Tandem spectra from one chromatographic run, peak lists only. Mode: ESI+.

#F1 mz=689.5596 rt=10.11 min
strong (>15%): 125.130, 206.034, 216.922, 251.957, 252.238, 320.110, 360.334, 411.189, 422.892, 488.782, 520.961, 536.785, 541.123, 686.439, 686.593, 687.341, 687.455, 687.522

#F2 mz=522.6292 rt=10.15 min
strong (>15%): 184.889, 187.058, 226.956, 269.299, 270.314, 301.274, 320.859, 321.854, 357.824, 371.158, 386.889, 391.089, 451.367, 462.165, 488.831, 515.887, 520.542, 520.586

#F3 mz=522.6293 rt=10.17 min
strong (>15%): 106.073, 110.071, 184.890, 220.049, 270.312, 271.328, 313.251, 320.874, 321.868, 383.269, 388.859, 395.267, 408.321, 413.254, 472.808, 504.198, 519.292, 520.575

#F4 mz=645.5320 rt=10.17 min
strong (>15%): 168.898, 176.119, 226.956, 247.846, 305.174, 306.891, 309.186, 310.229, 343.220, 369.082, 392.285, 413.234, 438.844, 442.876, 531.313, 587.394, 643.417, 643.925

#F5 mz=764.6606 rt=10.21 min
strong (>15%): 427.282, 428.284
weak (<15%): 360.321, 362.928, 377.296, 396.243, 422.298, 424.453, 427.392, 429.287, 430.299, 431.285, 631.364, 637.363, 700.341, 761.438, 761.512, 762.426

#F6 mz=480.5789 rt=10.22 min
strong (>15%): 95.086, 146.141, 169.014, 169.195, 173.170, 175.957, 184.022, 188.000, 225.149, 243.290, 254.287, 256.296, 325.371, 376.929, 394.258, 395.274, 397.147, 414.937

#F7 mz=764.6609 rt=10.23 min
strong (>15%): 427.282, 428.287
weak (<15%): 216.919, 226.949, 315.162, 369.001, 378.298, 419.453, 424.453, 430.248, 487.101, 491.040, 498.889, 503.227, 582.896, 731.960, 760.435, 761.431

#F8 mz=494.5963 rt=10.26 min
strong (>15%): 158.962, 222.173, 226.952, 242.281, 270.314, 279.190, 287.153, 294.937, 360.325, 362.927, 427.291, 433.262, 464.253, 475.902, 491.316, 492.371, 492.546, 492.690

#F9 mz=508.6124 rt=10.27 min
strong (>15%): 158.960, 184.889, 226.947, 270.315, 272.147, 279.187, 364.045, 371.166, 387.475, 397.234, 397.306, 439.149, 461.150, 490.542, 505.265, 505.331, 505.379, 506.451

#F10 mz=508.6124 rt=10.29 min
strong (>15%): 199.123, 226.951, 232.108, 246.126, 298.179, 367.215, 372.054, 394.234, 414.877, 439.144, 453.796, 465.257, 493.592, 497.935, 505.194, 505.344, 505.776, 506.567

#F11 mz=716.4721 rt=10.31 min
strong (>15%): 158.963, 214.922, 226.950, 253.881, 259.156, 276.147, 306.896, 321.061, 378.900, 442.871, 444.863, 447.909, 515.890, 650.837, 662.975, 681.382, 686.438, 713.432

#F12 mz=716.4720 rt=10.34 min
strong (>15%): 67.978, 226.953, 360.317, 362.929, 363.192, 376.295, 377.304, 424.240, 430.911, 432.227, 433.235, 442.865, 460.224, 480.218, 514.885, 713.331, 713.451, 714.390

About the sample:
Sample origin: Cyanobacteria
Instrument: maXis
Study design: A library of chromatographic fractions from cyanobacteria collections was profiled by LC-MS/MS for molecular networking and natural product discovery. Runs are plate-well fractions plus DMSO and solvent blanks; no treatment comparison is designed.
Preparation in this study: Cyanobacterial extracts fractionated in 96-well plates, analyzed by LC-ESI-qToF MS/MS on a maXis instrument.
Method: LC-ESI-qToF MS/MS, maXis
Data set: Cyanobacteria
